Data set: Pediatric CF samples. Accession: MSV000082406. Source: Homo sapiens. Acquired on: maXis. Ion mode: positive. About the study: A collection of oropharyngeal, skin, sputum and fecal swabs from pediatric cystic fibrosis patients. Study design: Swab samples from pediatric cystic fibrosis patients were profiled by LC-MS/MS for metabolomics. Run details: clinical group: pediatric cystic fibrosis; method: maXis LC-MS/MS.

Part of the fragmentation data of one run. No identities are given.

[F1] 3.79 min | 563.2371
209.1180, 8;
227.0544, 13;
235.0892, 8;
245.0693, 10;
246.0737, 9;
248.0863, 9;
249.1450, 8;
263.0762, 16;
265.1398, 18;
281.1005, 9;
285.1285, 10;
291.1201, 23;
301.0939, 49;
302.0942, 13;
303.0684, 9;
307.1481, 31;
319.1026, 100;
321.1293, 12;
337.1055, 50;
338.1013, 11;
338.1272, 8;
365.1329, 19

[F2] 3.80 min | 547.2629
211.0800, 5;
229.0899, 9;
233.0757, 7;
247.1154, 5;
261.1055, 4;
265.1375, 11;
266.1469, 5;
281.0992, 4;
283.1538, 7;
285.1232, 49;
286.1192, 13;
301.0959, 6;
303.1288, 9;
305.1332, 5;
306.1383, 4;
307.1493, 62;
308.1553, 7;
309.1655, 6;
319.1059, 6;
337.1032, 100;
338.1069, 19;
365.1425, 9

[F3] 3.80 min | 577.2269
261.1082, 15;
262.1183, 5;
263.0746, 4;
263.1220, 6;
265.0974, 5;
265.1388, 100;
266.1418, 11;
267.1498, 10;
285.1250, 5;
291.1171, 15;
307.1464, 19;
308.1580, 6;
309.1636, 8;
311.1751, 4;
321.1702, 5;
337.1021, 63;
337.1812, 5;
338.1035, 14;
365.0763, 4;
365.1348, 26;
366.1364, 9;
577.2263, 14

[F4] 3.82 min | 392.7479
99.0410, 53;
141.0904, 56;
150.0554, 57;
167.0626, 89;
168.0673, 57;
177.1066, 54;
181.0457, 68;
185.0486, 66;
211.0975, 55;
221.0720, 62;
223.0732, 55;
233.1021, 54;
235.0969, 62;
247.0838, 78;
249.0372, 86;
259.0347, 54;
285.0630, 77;
337.1569, 70;
377.1203, 62;
377.2293, 56;
391.1724, 78;
391.2052, 100

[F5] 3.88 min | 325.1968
99.0513, 9;
106.0399, 8;
107.0463, 9;
119.0556, 10;
123.0753, 11;
125.0565, 8;
133.0633, 10;
133.0912, 9;
146.0699, 8;
149.0558, 18;
169.0883, 9;
171.0844, 10;
183.0378, 9;
187.1078, 8;
198.1130, 11;
199.0483, 8;
207.1358, 9;
219.0844, 10;
247.0838, 14;
267.1577, 9;
301.0641, 9;
325.1958, 100

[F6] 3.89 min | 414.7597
105.0312, 7;
125.0549, 4;
133.0842, 6;
165.0849, 5;
179.0706, 4;
203.1129, 4;
209.0496, 8;
209.1150, 5;
225.1045, 5;
227.0568, 39;
233.0765, 10;
233.1112, 7;
234.0796, 4;
245.0663, 57;
246.0734, 5;
247.0990, 8;
261.0433, 4;
263.0771, 100;
264.0804, 14;
281.0854, 7;
413.1926, 4;
413.2367, 5

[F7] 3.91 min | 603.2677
227.0566, 11;
245.0671, 27;
263.0777, 59;
264.0817, 6;
281.0882, 7;
415.1620, 100;
416.1662, 19;
417.1678, 4;
433.1729, 8

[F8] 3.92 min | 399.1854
191.0735, 7;
192.0762, 3;
193.0680, 16;
194.0691, 3;
211.0897, 100;
212.0910, 7;
213.0782, 5;
229.0892, 86;
230.0895, 17;
231.0877, 9;
247.0999, 70;
248.1035, 12;
249.0973, 6;
337.1629, 3;
381.1744, 9;
399.1838, 7

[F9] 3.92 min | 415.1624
171.0298, 4;
189.0422, 13;
207.0524, 5;
209.0459, 16;
210.0517, 3;
227.0562, 57;
228.0591, 4;
233.0716, 3;
245.0674, 100;
246.0688, 9;
247.0709, 3;
263.0768, 73;
264.0795, 8;
281.0867, 5;
415.1652, 3

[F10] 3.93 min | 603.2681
227.0573, 16;
245.0673, 27;
263.0778, 60;
264.0811, 6;
281.0897, 5;
415.1623, 100;
416.1658, 20;
417.1671, 3;
433.1750, 6

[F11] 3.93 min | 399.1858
191.0711, 6;
193.0690, 8;
211.0903, 100;
212.0864, 7;
213.0765, 4;
229.0899, 89;
230.0915, 20;
231.0870, 7;
247.1005, 72;
248.1037, 9;
249.1001, 7;
381.1728, 11;
399.1837, 14

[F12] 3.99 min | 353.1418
111.0683, 6;
159.1132, 7;
160.0596, 7;
163.0219, 7;
167.1198, 7;
177.0094, 10;
181.0855, 7;
237.1098, 11;
239.1344, 9;
259.0947, 12;
263.0775, 7;
268.0925, 18;
279.1168, 6;
291.0848, 7;
295.1475, 8;
299.1420, 6;
309.0965, 12;
333.1656, 9;
333.2053, 15;
335.2307, 7;
351.1748, 86;
351.2134, 100

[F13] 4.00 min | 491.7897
108.0413, 27;
133.0795, 100;
134.0864, 27;
149.0595, 24;
151.0392, 27;
177.1053, 28;
210.1193, 30;
221.1353, 62;
234.0905, 26;
261.1040, 25;
263.1113, 32;
266.0599, 31;
279.1161, 51;
281.1348, 31;
281.1689, 82;
282.1812, 31;
283.1500, 26;
319.0917, 27;
327.2007, 34;
337.1050, 29;
364.1234, 28;
490.2656, 28

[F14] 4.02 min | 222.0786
105.0287, 54;
106.0315, 28;
118.0322, 7;
118.9997, 6;
119.0300, 13;
121.0336, 7;
123.0744, 6;
129.0279, 6;
137.0553, 6;
137.0943, 6;
138.0479, 6;
149.0558, 11;
163.0284, 9;
165.0238, 6;
181.0327, 12;
189.0399, 7;
199.0428, 100;
200.0428, 29;
201.0409, 13;
202.0206, 6;
208.0522, 9;
215.0191, 13

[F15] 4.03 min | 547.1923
181.0461, 7;
233.0758, 12;
337.1021, 100;
338.1067, 19

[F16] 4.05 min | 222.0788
101.0176, 8;
105.0298, 97;
106.0334, 7;
119.0285, 5;
135.0721, 5;
148.0478, 10;
149.0608, 7;
150.0598, 9;
163.0215, 10;
166.0617, 5;
173.0154, 10;
181.0311, 44;
182.0312, 19;
183.0320, 14;
189.0364, 10;
190.0362, 10;
197.0071, 8;
199.0415, 100;
200.0434, 51;
201.0439, 35;
207.0418, 6;
211.0483, 5

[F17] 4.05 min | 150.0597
77.0343, 62;
95.0450, 5;
104.0466, 4;
105.0002, 6;
105.0305, 100;
106.0301, 4;
108.0171, 6;
115.0390, 5;
134.0885, 10;
135.0995, 5

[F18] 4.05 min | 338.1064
105.0291, 59;
118.9956, 16;
145.0112, 14;
149.0543, 31;
160.9894, 50;
164.0242, 16;
178.9990, 52;
181.0344, 28;
197.0098, 63;
198.0120, 14;
199.0426, 28;
202.0139, 16;
207.0532, 21;
215.0213, 100;
216.0199, 30;
233.0333, 23;
251.0757, 22;
267.0488, 20;
279.1630, 14;
285.0593, 24;
286.0646, 14;
336.1819, 17

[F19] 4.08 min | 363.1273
105.0285, 77;
106.0352, 38;
143.1062, 31;
145.0989, 18;
159.0650, 18;
163.0720, 100;
164.0728, 38;
165.0899, 29;
203.0724, 22;
209.1520, 40;
210.0729, 21;
215.0182, 21;
218.0920, 22;
221.0498, 17;
224.0885, 23;
247.0873, 26;
251.1250, 21;
253.1194, 21;
285.0659, 49;
309.2112, 17;
361.1637, 30;
361.2126, 18

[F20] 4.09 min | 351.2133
82.0379, 5;
95.0413, 5;
107.0812, 6;
109.1026, 6;
133.1066, 7;
140.9814, 6;
147.0406, 6;
157.0245, 5;
160.9910, 8;
165.0505, 5;
167.0648, 5;
186.0665, 6;
197.0090, 11;
205.1219, 6;
215.1390, 7;
217.0706, 7;
227.1079, 6;
235.0930, 10;
269.1078, 5;
333.2065, 17;
349.1953, 14;
351.2131, 100

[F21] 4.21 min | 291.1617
97.0613, 4;
139.0566, 10;
152.0225, 3;
155.0359, 3;
157.0658, 11;
167.0615, 3;
175.0785, 31;
176.0870, 4;
191.0544, 4;
193.0877, 100;
194.0920, 19;
195.0877, 13;
209.0639, 28;
213.0951, 7;
219.0477, 3;
231.1052, 19;
233.1025, 4;
246.1240, 3;
255.1450, 4;
273.1484, 8;
274.1552, 10;
275.1421, 6

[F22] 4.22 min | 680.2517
337.1021, 45;
338.1046, 18;
365.1338, 100;
365.1910, 4;
366.1371, 23;
367.1373, 6

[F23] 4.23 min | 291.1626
97.9878, 4;
139.0530, 5;
155.0336, 6;
157.0673, 7;
159.0665, 3;
175.0781, 17;
176.0809, 3;
179.0017, 3;
191.0553, 9;
193.0896, 100;
194.0917, 30;
195.0882, 9;
195.1243, 3;
209.0659, 21;
209.0956, 3;
213.0977, 4;
231.1043, 14;
255.1441, 6;
257.1364, 4;
273.1534, 19;
274.1537, 4;
275.1510, 5

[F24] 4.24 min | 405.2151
93.0637, 5;
95.0803, 8;
105.0267, 11;
122.0324, 5;
123.0794, 6;
127.0745, 5;
133.0980, 7;
134.0980, 5;
137.0637, 5;
158.1042, 7;
175.0838, 5;
181.0677, 4;
191.0565, 32;
199.0381, 5;
209.0675, 100;
210.0699, 14;
211.0714, 6;
247.1638, 5;
306.0904, 5;
307.1338, 10;
389.1770, 8;
405.2173, 11

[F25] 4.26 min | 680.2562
337.1023, 51;
338.1041, 6;
365.1339, 100;
365.1911, 5;
366.1375, 20;
367.1411, 4

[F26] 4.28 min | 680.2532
337.1022, 43;
338.1044, 9;
365.1334, 100;
366.1369, 20

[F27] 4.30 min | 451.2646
77.0337, 8;
91.0509, 6;
105.0773, 7;
149.0570, 8;
153.0883, 12;
157.0980, 8;
167.0242, 7;
183.0609, 6;
209.0750, 6;
249.0728, 7;
249.1096, 6;
251.1242, 8;
265.1359, 7;
275.1950, 6;
309.1609, 9;
321.1661, 9;
361.2310, 7;
433.2540, 10;
435.2807, 10;
449.2147, 14;
449.2529, 20;
451.2631, 100

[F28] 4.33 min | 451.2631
107.0403, 8;
109.0980, 8;
111.0812, 9;
121.0571, 8;
123.0756, 8;
139.0685, 10;
197.0425, 9;
209.0618, 8;
215.0233, 14;
223.1235, 8;
231.0936, 9;
233.0726, 10;
251.1272, 13;
253.0766, 9;
279.0511, 8;
285.0566, 8;
303.1326, 8;
433.2505, 13;
435.2779, 10;
449.2115, 15;
449.2554, 24;
451.2614, 100

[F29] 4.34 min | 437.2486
139.0725, 9;
173.0636, 9;
181.0520, 11;
189.1116, 10;
195.0618, 10;
197.0084, 9;
200.0564, 10;
215.0215, 12;
217.1440, 10;
243.1023, 9;
251.1178, 18;
259.1422, 9;
276.1042, 12;
297.9996, 9;
301.1079, 14;
401.2306, 11;
419.2198, 11;
420.2414, 9;
421.2181, 12;
435.1546, 9;
435.2349, 74;
437.2495, 100

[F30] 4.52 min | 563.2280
235.1672, 4;
249.1076, 19;
250.1090, 4;
265.1403, 5;
335.1763, 15;
336.1844, 5;
337.1030, 100;
338.1031, 16;
365.1284, 6;
382.1525, 3

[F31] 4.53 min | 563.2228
177.0878, 3;
235.0943, 3;
247.0933, 3;
249.1069, 18;
251.1575, 5;
267.1097, 5;
335.1801, 6;
337.1016, 100;
337.1994, 3;
338.1054, 25;
349.1743, 3;
353.1919, 4;
365.1362, 9

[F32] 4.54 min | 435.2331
81.0653, 11;
99.0375, 11;
105.0291, 21;
109.0655, 11;
111.0897, 12;
137.0523, 13;
181.0454, 28;
181.0858, 13;
189.0429, 15;
207.0994, 11;
221.1008, 14;
229.0766, 13;
229.1129, 11;
229.1550, 11;
247.0834, 26;
253.0927, 11;
265.0659, 15;
278.1429, 13;
289.0649, 15;
321.0685, 12;
433.2260, 33;
435.2330, 100

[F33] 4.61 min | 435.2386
149.0563, 25;
154.0956, 20;
156.9713, 22;
157.0796, 33;
180.0360, 25;
181.0138, 24;
189.1041, 19;
203.1040, 18;
212.1369, 21;
223.0914, 19;
227.0900, 20;
263.1564, 22;
267.1204, 19;
279.1535, 31;
307.1870, 30;
321.0483, 21;
325.0956, 19;
335.1485, 19;
349.1536, 21;
365.1400, 19;
417.2596, 38;
433.2238, 100

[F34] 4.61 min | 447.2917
85.0596, 8;
99.0407, 9;
105.0271, 10;
123.0785, 10;
125.0613, 8;
135.0743, 13;
139.0725, 11;
150.0985, 10;
153.0857, 8;
159.0747, 11;
167.1080, 9;
202.0477, 8;
217.0788, 8;
227.0158, 8;
234.0797, 9;
237.1122, 8;
243.1181, 8;
245.1351, 8;
341.2165, 8;
361.1928, 9;
429.2137, 7;
447.2913, 100

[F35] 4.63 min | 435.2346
113.0924, 11;
133.0927, 11;
137.0942, 12;
141.0891, 17;
145.0466, 12;
157.0871, 15;
193.0832, 11;
209.0773, 15;
230.0779, 14;
245.0950, 11;
275.1964, 11;
285.0736, 11;
295.1569, 16;
300.9831, 13;
321.1650, 11;
335.1911, 14;
377.2292, 16;
419.2238, 13;
419.2697, 25;
433.2169, 26;
433.2557, 47;
435.2375, 100

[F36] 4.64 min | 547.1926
131.0777, 4;
139.0734, 3;
146.1100, 4;
212.1752, 4;
219.1345, 3;
233.0758, 33;
235.1263, 4;
237.0210, 4;
262.1150, 7;
265.1335, 4;
315.1128, 4;
323.0776, 4;
335.1835, 3;
337.1027, 100;
337.2653, 4;
338.1027, 33;
339.1069, 7;
365.1310, 4;
375.0263, 4;
377.0323, 4;
433.2291, 4;
531.2875, 4

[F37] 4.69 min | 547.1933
197.0076, 3;
233.0756, 14;
261.1033, 3;
295.1005, 3;
335.1823, 4;
337.1035, 100;
338.1035, 24;
545.2246, 4

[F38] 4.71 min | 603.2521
261.1070, 16;
291.1610, 3;
293.1642, 5;
337.1021, 4;
363.1742, 5;
365.1337, 100;
366.1411, 25

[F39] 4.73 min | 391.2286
107.0826, 46;
125.0563, 35;
125.0897, 94;
133.0589, 34;
139.0727, 44;
157.0792, 39;
160.0707, 39;
163.1225, 38;
171.1045, 56;
175.0969, 70;
189.1088, 100;
213.1090, 83;
217.0616, 36;
217.1446, 62;
245.1357, 89;
252.1277, 38;
266.0934, 42;
281.1049, 35;
335.1455, 34;
367.0246, 36;
373.1989, 67;
374.1655, 34

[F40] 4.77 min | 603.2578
261.1072, 20;
262.1130, 3;
365.1340, 100;
366.1355, 20

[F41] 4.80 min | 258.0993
105.0295, 100;
106.0329, 14;
160.9861, 4;
163.0734, 36;
164.0749, 9;
197.0069, 5;
215.0198, 16

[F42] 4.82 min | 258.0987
105.0299, 100;
106.0322, 6;
109.0589, 3;
137.0900, 4;
160.9900, 8;
163.0721, 24;
164.0729, 7;
178.9958, 4;
197.0130, 8;
215.0190, 5

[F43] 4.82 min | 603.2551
261.1074, 24;
365.1346, 100;
366.1364, 21

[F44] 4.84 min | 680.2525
337.1035, 50;
338.1059, 10;
365.1337, 100;
366.1365, 26;
367.1400, 3

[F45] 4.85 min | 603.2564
261.1064, 22;
337.1042, 4;
365.1341, 100;
366.1403, 21;
367.1392, 4

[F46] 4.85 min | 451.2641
119.0006, 8;
121.1016, 9;
138.0342, 12;
147.0806, 8;
147.1108, 8;
177.0818, 9;
181.0762, 8;
201.0391, 11;
209.1135, 10;
215.0232, 14;
221.1843, 8;
222.1110, 9;
251.1244, 17;
261.1046, 18;
293.0570, 8;
335.1826, 19;
377.1841, 9;
380.1823, 8;
393.2247, 17;
434.2578, 11;
449.2522, 48;
451.2665, 100

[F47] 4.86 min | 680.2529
337.1022, 57;
338.1032, 9;
339.1052, 4;
365.1331, 100;
366.1375, 21;
367.1363, 3;
445.2304, 5

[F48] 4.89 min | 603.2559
261.1079, 33;
262.1084, 6;
365.1345, 100;
365.1915, 3;
366.1373, 21;
367.1370, 5

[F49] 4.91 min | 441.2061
125.0913, 19;
129.0499, 13;
147.1107, 11;
149.0091, 11;
173.1214, 11;
175.1158, 10;
176.0712, 15;
197.0704, 18;
199.0931, 11;
205.0962, 13;
208.1438, 11;
211.0836, 21;
229.0920, 19;
231.1202, 11;
233.0872, 27;
242.0864, 11;
247.0996, 22;
249.0933, 12;
253.0998, 15;
254.1276, 11;
385.1606, 14;
441.2080, 100

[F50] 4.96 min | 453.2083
143.0805, 4;
161.0945, 5;
209.0750, 7;
215.0293, 5;
223.1258, 4;
227.0549, 3;
227.0997, 3;
231.0597, 5;
233.1210, 4;
235.0471, 4;
249.0619, 3;
251.1558, 3;
261.1225, 3;
265.1072, 3;
267.0953, 5;
293.1685, 4;
309.1651, 4;
325.0482, 3;
335.2009, 4;
450.2544, 7;
451.2625, 16;
453.2077, 100

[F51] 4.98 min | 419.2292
95.0435, 26;
97.0972, 23;
107.0803, 44;
121.0976, 19;
125.0932, 100;
135.0763, 18;
157.0789, 23;
173.1311, 16;
189.1066, 70;
213.1075, 65;
215.0150, 25;
217.1400, 31;
227.1235, 60;
245.1361, 40;
267.1585, 24;
293.2070, 18;
369.2290, 27;
383.2043, 33;
401.2336, 16;
417.1886, 21;
417.2211, 34;
417.2564, 29

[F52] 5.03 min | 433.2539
107.0777, 30;
119.1043, 19;
123.1195, 18;
133.0904, 21;
142.0760, 21;
142.0991, 19;
149.0526, 41;
150.0629, 21;
157.0969, 23;
175.1069, 28;
193.1148, 17;
207.1000, 19;
223.0939, 18;
235.1340, 100;
247.0827, 22;
272.2089, 22;
279.1566, 23;
347.1121, 24;
417.2575, 26;
431.2031, 19;
431.2642, 31;
433.2504, 60

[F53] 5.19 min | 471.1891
189.1245, 6;
209.0499, 11;
227.0547, 48;
227.1258, 17;
233.0778, 8;
241.0691, 6;
245.0678, 77;
246.0698, 14;
259.0814, 6;
261.1130, 8;
263.0778, 100;
264.0810, 7;
281.0895, 8;
283.0855, 16;
284.0831, 6;
301.0928, 61;
302.1036, 10;
319.1018, 35;
320.0987, 7;
456.1497, 7;
469.2168, 6;
471.1898, 62

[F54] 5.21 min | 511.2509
99.0436, 9;
119.0813, 6;
125.0954, 11;
152.0415, 7;
153.0863, 6;
165.0827, 6;
183.1315, 10;
231.1018, 6;
245.1344, 9;
256.0991, 7;
261.1140, 8;
267.1127, 14;
285.1136, 9;
307.1888, 8;
319.2066, 9;
323.1456, 21;
337.1059, 12;
345.1468, 9;
391.2501, 9;
443.2736, 6;
508.2392, 6;
511.2529, 100

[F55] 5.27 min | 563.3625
83.0842, 9;
125.0930, 10;
153.0933, 6;
249.1436, 13;
251.1227, 19;
261.1028, 7;
261.1960, 6;
269.1344, 12;
285.0916, 6;
293.1713, 7;
315.0721, 6;
325.1939, 7;
337.1035, 100;
351.2142, 7;
365.1360, 10;
369.1877, 7;
447.2677, 6;
489.2653, 10;
500.3428, 6;
561.2696, 7;
561.3412, 39;
563.3617, 68

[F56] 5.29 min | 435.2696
99.0699, 3;
105.0669, 3;
109.0948, 3;
122.1040, 5;
125.0899, 9;
149.0090, 3;
149.0900, 4;
172.0870, 3;
189.1140, 7;
201.1279, 4;
218.1051, 4;
233.0743, 6;
234.1266, 3;
235.0573, 3;
293.1270, 4;
324.2901, 4;
345.1690, 3;
367.1436, 4;
418.2523, 5;
433.2185, 11;
433.2544, 11;
435.2704, 100

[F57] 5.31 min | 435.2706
95.0794, 9;
119.0831, 8;
123.0777, 5;
125.1004, 7;
169.1173, 9;
183.1044, 11;
189.1078, 11;
215.0182, 8;
219.1267, 7;
243.0714, 6;
246.9112, 6;
249.1049, 6;
264.1513, 8;
280.1607, 7;
299.1471, 7;
319.1805, 6;
335.1860, 7;
399.2369, 8;
432.2961, 6;
433.2267, 16;
433.2649, 17;
435.2674, 100

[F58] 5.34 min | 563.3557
125.0942, 14;
137.0929, 9;
165.0514, 10;
189.0695, 9;
215.1393, 10;
220.1104, 9;
233.0722, 30;
235.0935, 14;
249.1098, 12;
251.1239, 23;
251.1622, 10;
289.1395, 14;
325.1962, 10;
337.1013, 79;
338.1084, 17;
341.1566, 9;
363.2215, 13;
365.1303, 9;
414.9296, 10;
425.1431, 9;
561.3454, 60;
563.3615, 100

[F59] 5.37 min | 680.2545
337.1030, 45;
338.1054, 9;
365.1339, 100;
366.1386, 20

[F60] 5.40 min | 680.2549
337.1038, 41;
338.1059, 7;
365.1352, 100;
366.1359, 23;
367.1375, 3

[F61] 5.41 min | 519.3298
155.1028, 13;
165.0806, 9;
178.0865, 10;
205.1746, 10;
211.1633, 9;
212.9780, 9;
233.0770, 17;
233.1076, 10;
245.1144, 9;
245.1472, 9;
262.1133, 12;
283.1313, 10;
290.1576, 10;
335.1802, 11;
361.2101, 13;
377.1851, 10;
377.2387, 11;
440.7203, 9;
447.9066, 9;
517.2747, 16;
517.3199, 13;
519.3223, 100

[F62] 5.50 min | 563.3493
149.1322, 9;
162.0928, 9;
189.0932, 12;
225.0838, 9;
251.1165, 8;
257.9808, 9;
261.1126, 10;
269.1798, 8;
281.1455, 8;
283.1380, 9;
337.1076, 17;
338.1022, 10;
353.0938, 44;
354.0981, 34;
388.2107, 8;
394.0965, 9;
409.2498, 12;
415.2263, 12;
419.2429, 8;
421.2390, 8;
561.3398, 64;
563.3482, 100

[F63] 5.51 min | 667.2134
227.1384, 5;
287.1566, 4;
337.1027, 57;
338.1063, 12;
353.0977, 100;
354.1007, 26;
355.1025, 5;
365.1307, 3;
489.2049, 4;
549.2337, 4;
609.2473, 6
